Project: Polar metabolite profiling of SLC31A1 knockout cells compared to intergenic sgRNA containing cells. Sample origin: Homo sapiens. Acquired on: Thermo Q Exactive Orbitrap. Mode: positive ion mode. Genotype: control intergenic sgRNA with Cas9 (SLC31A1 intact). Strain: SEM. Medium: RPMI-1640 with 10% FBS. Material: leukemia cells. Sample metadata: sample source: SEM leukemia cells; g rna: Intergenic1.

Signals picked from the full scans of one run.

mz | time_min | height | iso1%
239.102 | 6.62 | 7.3e5 | 20
331.153 | 6.62 | 4.4e5 | -
279.118 | 6.62 | 3.3e5 | -
237.054 | 6.64 | 3.4e5 | -
261.116 | 6.64 | 2.9e5 | -
370.163 | 6.64 | 2.7e5 | -
170.118 | 6.64 | 2.4e5 | -
305.134 | 6.66 | 1.1e6 | 22
178.123 | 6.66 | 5.9e5 | -
94.052 | 6.66 | 4.1e5 | -
185.073 | 6.66 | 2.6e5 | -
159.131 | 6.68 | 3.7e5 | -
159.066 | 6.68 | 2.9e5 | -
308.133 | 6.68 | 2.6e5 | -
141.022 | 6.70 | 5.7e5 | -
358.197 | 6.70 | 5.6e5 | -
141.111 | 6.70 | 4.8e5 | -
90.091 | 6.70 | 2.6e5 | -
175.108 | 6.72 | 4.5e5 | -
102.083 | 6.72 | 4.1e5 | -
282.097 | 6.72 | 4.1e5 | -
235.129 | 6.72 | 2.8e5 | -
120.062 | 6.72 | 2.5e5 | -
347.144 | 6.74 | 6.6e5 | -
88.112 | 6.74 | 2.7e5 | -
113.107 | 6.74 | 2.5e5 | -
306.108 | 6.77 | 4.1e5 | -
380.090 | 6.77 | 2.2e5 | -
263.124 | 6.79 | 7.2e5 | -
351.139 | 6.79 | 5.3e5 | -
205.104 | 6.79 | 3.5e5 | -
135.102 | 6.79 | 2.3e5 | -
227.086 | 6.81 | 6.9e5 | -
179.081 | 6.81 | 3.5e5 | -
212.087 | 6.81 | 3.0e5 | -
219.098 | 6.83 | 2.0e6 | -
165.051 | 6.83 | 9.0e5 | -
134.081 | 6.83 | 8.6e5 | -
198.087 | 6.83 | 3.0e5 | -
211.108 | 6.83 | 2.5e5 | -
244.092 | 6.85 | 4.4e5 | -
263.077 | 6.85 | 3.4e5 | -
145.072 | 6.85 | 3.1e5 | -
102.028 | 6.85 | 2.5e5 | -
146.165 | 6.85 | 2.5e5 | -
306.118 | 6.87 | 2.1e6 | 14
436.142 | 6.87 | 9.2e5 | -
218.102 | 6.87 | 9.0e5 | -
242.113 | 6.87 | 7.0e5 | -
209.092 | 6.87 | 5.3e5 | -
297.108 | 6.87 | 4.8e5 | -
202.108 | 6.87 | 2.7e5 | -
235.071 | 6.87 | 2.7e5 | -
312.108 | 6.87 | 2.7e5 | -
187.071 | 6.89 | 1.9e6 | -
271.092 | 6.89 | 1.7e6 | 14
257.113 | 6.89 | 1.5e6 | -
267.097 | 6.89 | 1.3e6 | 20
211.071 | 6.89 | 1.1e6 | -
273.108 | 6.89 | 1.0e6 | -
210.076 | 6.89 | 7.9e5 | -
315.118 | 6.89 | 7.9e5 | -
355.113 | 6.89 | 7.5e5 | -
245.113 | 6.89 | 7.4e5 | -
270.097 | 6.89 | 7.3e5 | -
164.092 | 6.89 | 6.4e5 | -
281.076 | 6.89 | 4.8e5 | -
242.102 | 6.89 | 3.8e5 | -
229.118 | 6.89 | 3.7e5 | -
177.066 | 6.89 | 3.5e5 | -
434.128 | 6.89 | 2.9e5 | -
339.118 | 6.89 | 2.8e5 | -
370.113 | 6.89 | 2.4e5 | -
284.124 | 6.89 | 2.4e5 | -
258.097 | 6.91 | 2.2e6 | 19
259.092 | 6.91 | 2.2e6 | 12
274.092 | 6.91 | 1.7e6 | 13
212.055 | 6.91 | 1.4e6 | -
286.103 | 6.91 | 1.1e6 | -
172.024 | 6.91 | 9.4e5 | -
217.071 | 6.91 | 7.7e5 | -
298.092 | 6.91 | 7.6e5 | -
287.123 | 6.91 | 7.4e5 | -
258.108 | 6.91 | 7.0e5 | -
364.123 | 6.91 | 6.4e5 | -
352.123 | 6.91 | 6.1e5 | -
135.055 | 6.91 | 6.0e5 | -
283.092 | 6.91 | 5.9e5 | -
272.088 | 6.91 | 5.8e5 | -
288.119 | 6.91 | 5.2e5 | -
336.128 | 6.91 | 5.1e5 | -
295.092 | 6.91 | 5.1e5 | -
158.154 | 6.91 | 4.8e5 | -
337.053 | 6.91 | 4.8e5 | -
289.055 | 6.91 | 4.7e5 | -
327.118 | 6.91 | 4.7e5 | -
214.082 | 6.91 | 4.6e5 | -
357.129 | 6.91 | 4.5e5 | -
330.118 | 6.91 | 4.3e5 | -
331.113 | 6.91 | 4.1e5 | -
